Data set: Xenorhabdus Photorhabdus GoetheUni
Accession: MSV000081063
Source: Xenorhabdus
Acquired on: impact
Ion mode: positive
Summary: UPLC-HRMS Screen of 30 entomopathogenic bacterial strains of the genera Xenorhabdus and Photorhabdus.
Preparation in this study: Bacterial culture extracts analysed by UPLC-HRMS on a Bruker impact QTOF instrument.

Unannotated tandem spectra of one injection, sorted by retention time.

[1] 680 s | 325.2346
95.087 24
101.058 33
103.052 21
105.068 42
107.964 100
109.102 24
111.112 19
114.089 21
125.069 22
126.977 35
127.149 20
129.070 24
131.001 29
135.005 24
149.130 29
151.150 22
155.071 21
165.164 32
184.202 23
191.086 34
204.087 25
221.097 25
239.022 20
265.217 20
265.256 33
271.134 27
272.243 20
325.236 80

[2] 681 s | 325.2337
95.083 15
96.086 18
107.086 20
107.964 26
115.967 15
125.095 20
135.114 20
141.129 20
141.162 18
164.098 16
179.102 16
184.889 19
185.141 16
191.177 20
204.085 23
205.105 18
213.871 15
230.186 16
230.226 22
249.168 16
265.253 19
267.163 24
282.275 38
284.290 21
286.220 17
307.193 16
322.233 17
325.237 100

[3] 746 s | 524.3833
133.087 6
141.112 7
177.112 7
239.237 11
240.129 30
241.021 7
241.129 15
243.015 4
327.201 5
353.269 4
357.745 5
358.246 13
358.748 9
359.244 100
359.746 45
360.242 38
360.741 20
361.242 8
361.742 5
403.214 6
479.255 8

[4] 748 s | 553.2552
119.084 44
120.088 16
133.064 4
134.067 2
263.127 4
264.131 4
419.184 3
532.277 2
553.256 100

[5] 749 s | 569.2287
99.116 1
133.085 3
135.114 1
157.086 1
158.963 2
166.091 1
177.112 2
178.119 1
185.078 3
185.120 1
186.085 2
197.967 1
198.031 1
209.106 1
226.951 13
301.214 1
306.988 1
338.217 1
353.262 1
357.154 1
362.928 3
371.228 1
372.234 2
376.318 1
409.216 2
439.751 1
565.337 1
569.230 100

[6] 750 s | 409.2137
97.097 18
105.068 25
106.090 16
107.067 17
114.090 15
132.983 13
133.085 70
134.021 14
134.096 14
135.003 13
158.963 16
162.110 12
163.150 13
195.124 100
195.155 13
196.127 26
233.175 29
236.095 18
251.044 19
252.053 13
287.847 13
292.197 15
325.265 15
353.268 26
365.158 13
405.174 31
407.220 18
409.212 66

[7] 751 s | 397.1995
119.085 4
133.086 4
311.294 100
312.298 21

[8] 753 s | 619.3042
108.993 1
117.054 1
119.084 13
120.088 6
129.053 1
133.064 1
135.078 1
173.028 1
286.106 1
291.988 1
294.154 1
300.910 1
316.175 1
319.917 1
320.920 1
353.266 2
387.174 1
437.189 1
462.243 1
463.236 1
485.236 1
598.331 1
601.300 2
602.289 1
619.306 100

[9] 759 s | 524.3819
107.966 28
129.987 26
133.085 11
191.023 11
191.073 10
192.942 27
197.976 10
226.951 11
239.238 29
249.917 17
313.271 64
327.200 40
353.266 23
358.246 28
359.245 100
359.744 42
360.244 34
360.743 14
361.243 13
381.339 11
387.204 12
405.218 17
477.172 39
477.260 11
479.160 12
479.249 27
483.165 14
524.380 11

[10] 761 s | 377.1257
107.964 22
176.949 44
188.986 30
192.945 30
194.959 45
202.965 28
204.980 40
208.939 27
211.955 19
212.973 23
215.001 33
218.958 36
220.975 34
222.991 35
226.948 34
233.011 100
234.013 28
234.940 18
236.971 48
237.971 18
238.972 21
249.008 41
259.026 19
267.015 23
277.039 61
278.038 25
279.036 28
295.048 27

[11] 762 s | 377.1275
95.084 19
107.965 21
158.964 27
176.949 27
184.941 20
188.985 42
192.948 23
194.960 18
204.979 27
220.975 50
222.991 48
226.950 40
233.013 100
235.008 21
236.973 29
238.987 20
240.897 20
241.000 28
246.989 36
249.005 48
251.022 34
256.995 28
265.002 52
267.016 53
277.038 64
278.040 28
285.024 20
295.053 23

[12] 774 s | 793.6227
150.087 6
178.121 6
206.151 8
220.166 12
221.175 100
222.180 19
226.950 10
249.168 4
250.178 98
251.181 19
263.221 4
266.172 38
267.175 7
362.303 16
363.306 9
406.294 14
408.309 35
409.311 9

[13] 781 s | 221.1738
96.936 58
97.944 28
105.042 15
108.056 14
110.966 13
114.946 34
115.055 13
116.969 17
119.081 15
121.062 31
121.099 23
124.942 32
125.948 16
126.968 14
131.084 37
131.975 13
134.955 16
137.964 53
144.954 14
151.860 20
155.973 13
159.082 13
164.094 15
165.973 14
188.956 13
191.050 14
191.087 100
193.096 14

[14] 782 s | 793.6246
108.040 4
150.088 4
164.105 6
178.120 8
192.135 5
206.151 10
220.167 11
221.175 100
222.179 17
248.161 5
249.169 5
250.177 84
251.180 10
266.172 25
362.302 11
408.309 9

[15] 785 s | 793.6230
106.950 6
150.087 10
158.963 13
164.104 11
178.120 5
192.136 5
206.154 6
207.157 19
208.159 7
218.917 5
220.170 9
221.175 100
222.180 13
226.950 18
236.162 11
250.178 71
251.180 9
252.162 5
266.172 20
294.163 6
306.894 5
317.903 10
320.864 7
362.306 11
363.308 7
408.301 8
409.309 6
430.915 7

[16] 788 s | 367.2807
106.993 9
112.088 9
121.065 9
125.077 9
126.124 11
138.999 11
141.111 23
151.096 10
157.084 9
158.962 24
159.967 15
162.998 9
174.051 15
177.042 9
184.887 12
185.080 10
186.184 10
196.134 9
240.214 9
242.911 15
252.876 16
255.083 20
281.107 9
301.211 17
333.286 10
363.194 14
365.144 21
367.283 100

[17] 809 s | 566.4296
123.116 4
226.951 11
241.021 10
243.015 6
254.144 31
255.143 23
267.268 9
385.775 4
387.276 100
387.777 36
388.274 41
388.776 23
389.274 11
433.245 5
489.268 5
507.279 7
562.368 5

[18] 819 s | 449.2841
95.083 7
98.059 6
115.081 6
133.083 8
134.085 4
147.067 4
153.024 5
187.978 15
226.951 7
251.049 4
255.240 9
335.204 8
352.200 6
380.201 6
381.297 100
382.276 6
382.301 10
384.837 5
403.285 8
414.346 6
417.369 6
418.229 6
446.291 4
446.311 5
447.285 6

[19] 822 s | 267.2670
95.084 100
104.946 52
115.962 27
116.971 72
118.964 28
120.079 23
124.110 36
126.966 61
127.965 37
129.984 44
135.965 22
139.039 20
141.977 56
145.958 39
147.954 28
148.975 36
157.976 87
158.982 30
160.977 66
166.986 36
168.978 22
169.977 23
176.980 26
189.999 88
192.082 24
198.116 22
234.221 27
252.233 36

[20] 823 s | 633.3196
107.964 9
110.991 6
111.041 7
117.034 6
119.085 34
129.987 11
133.086 11
158.965 38
182.019 6
191.129 7
208.037 6
220.129 10
226.952 100
227.953 9
231.286 6
280.142 6
283.263 33
294.941 9
309.278 8
311.296 8
357.070 6
362.926 12
381.299 6
462.236 7
515.414 6
574.391 8
631.129 7
633.323 77

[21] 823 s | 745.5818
158.963 5
226.950 5
252.879 5
265.965 5
341.304 5
381.297 80
382.301 100
382.341 6
383.305 49
384.311 12
387.275 14
388.271 8
391.317 12
544.210 6
709.383 20
710.376 5

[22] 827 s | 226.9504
95.083 12
96.935 100
105.041 13
110.103 12
111.938 11
114.946 56
115.051 9
116.983 10
117.976 14
118.063 11
119.047 10
121.066 11
123.113 12
124.943 13
125.950 11
126.967 21
127.973 10
131.084 10
132.956 13
137.963 37
140.954 10
141.982 12
155.976 23
159.946 25
162.073 15
162.906 11
221.091 12
224.128 17

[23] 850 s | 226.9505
95.083 26
96.936 100
97.936 35
106.064 23
107.082 25
110.938 22
114.949 19
117.057 30
118.966 26
121.063 27
123.067 26
126.966 20
130.067 49
131.950 22
132.965 20
139.987 25
140.938 25
141.116 24
141.933 37
144.077 25
155.120 30
155.974 77
156.986 20
158.965 30
181.097 27
190.002 23
202.072 23
224.157 21

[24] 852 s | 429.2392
158.965 100
226.951 90

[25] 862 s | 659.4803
99.078 24
131.073 13
133.085 100
134.089 14
144.075 16
157.121 44
166.091 12
177.114 62
199.127 15
206.136 11
210.115 22
215.163 26
221.139 29
226.954 36
243.150 19
264.181 12
293.706 13
309.279 30
353.221 11
401.319 12
459.283 16
591.498 16
620.918 30
621.417 25
650.964 14
651.972 13
653.438 14
659.480 74

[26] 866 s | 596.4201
133.084 38
141.113 8
144.075 15
158.964 14
166.089 10
177.111 36
184.888 8
199.123 7
210.116 12
221.141 8
226.951 100
232.128 16
242.924 8
254.143 10
265.166 8
265.967 8
320.862 15
362.924 16
409.816 18
430.911 10
532.859 8
584.930 17
585.437 9
587.403 14
587.913 8
593.446 20
593.942 11
596.421 23

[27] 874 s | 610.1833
129.986 6
147.065 22
149.044 14
221.085 25
222.082 4
223.079 4
226.951 9
239.096 19
265.961 5
266.998 19
268.000 6
281.052 19
282.052 6
285.010 11
299.060 9
300.061 4
301.059 4
355.070 100
356.071 28
357.068 16
400.984 12
415.037 8
416.037 4
418.999 4
489.052 5
610.185 6

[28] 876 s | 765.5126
98.070 5
112.086 24
119.084 37
120.088 4
141.112 100
142.116 6
226.952 11
625.410 14
626.412 4
666.435 15
667.441 5

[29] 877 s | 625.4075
107.966 6
118.893 5
119.084 100
120.087 10
124.080 5
129.987 9
133.084 14
141.110 5
158.963 38
177.089 10
177.109 6
184.978 5
197.975 7
205.137 5
216.923 22
218.918 10
226.951 50
228.957 5
242.926 5
243.941 9
265.962 32
352.900 6
355.065 6
357.162 5
362.926 8
607.391 5
621.357 7
623.521 6

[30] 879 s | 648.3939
106.948 10
107.965 8
129.985 9
133.084 20
134.088 7
141.111 6
142.937 6
158.963 59
174.938 6
179.100 7
197.972 6
226.951 100
232.903 10
242.925 31
243.940 21
265.958 9
266.964 6
304.976 9
310.910 6
362.928 7
378.899 6
379.919 10
459.287 8
644.495 6
645.491 42
645.542 11
646.492 14
648.396 24

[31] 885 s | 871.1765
129.985 12
158.964 37
159.969 5
216.924 7
226.951 100
242.922 6
243.944 14
252.877 13
259.910 6
265.965 17
294.937 10
311.294 7
362.925 29
401.929 6
420.882 7
430.911 28
432.915 7
463.870 5
469.919 8
498.897 6
515.899 6
532.030 7
566.892 6
591.498 21
592.498 17
599.857 7
736.450 7
871.178 94

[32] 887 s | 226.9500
96.078 75
97.083 27
97.943 41
101.057 39
108.987 33
114.092 26
114.952 20
115.950 35
117.056 100
117.978 30
118.943 33
118.967 74
120.081 32
125.071 20
126.966 39
127.974 35
130.064 73
131.949 24
132.965 40
133.023 30
133.105 19
137.098 30
137.976 28
144.081 23
145.087 27
158.963 25
178.072 23
184.087 24

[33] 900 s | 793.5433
98.069 5
112.085 29
119.084 27
133.064 7
141.112 100
142.115 7
239.237 6
385.293 5
517.352 6
560.396 5
651.425 11
665.440 4
694.467 22
695.470 10

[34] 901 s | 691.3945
97.099 1
119.085 2
129.987 3
133.084 3
158.965 6
177.113 2
216.921 6
218.921 3
226.952 18
227.200 5
243.944 2
265.964 3
309.278 3
311.294 2
313.274 2
314.280 2
341.304 2
352.900 2
353.264 2
362.924 4
401.938 2
420.885 2
430.910 2
619.526 7
620.532 3
621.534 2
687.445 5
691.397 100

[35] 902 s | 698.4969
111.042 4
119.084 38
135.078 8
158.964 26
226.952 100
239.236 11
294.940 7
362.339 15
362.927 30
385.293 11
430.914 17
653.439 4
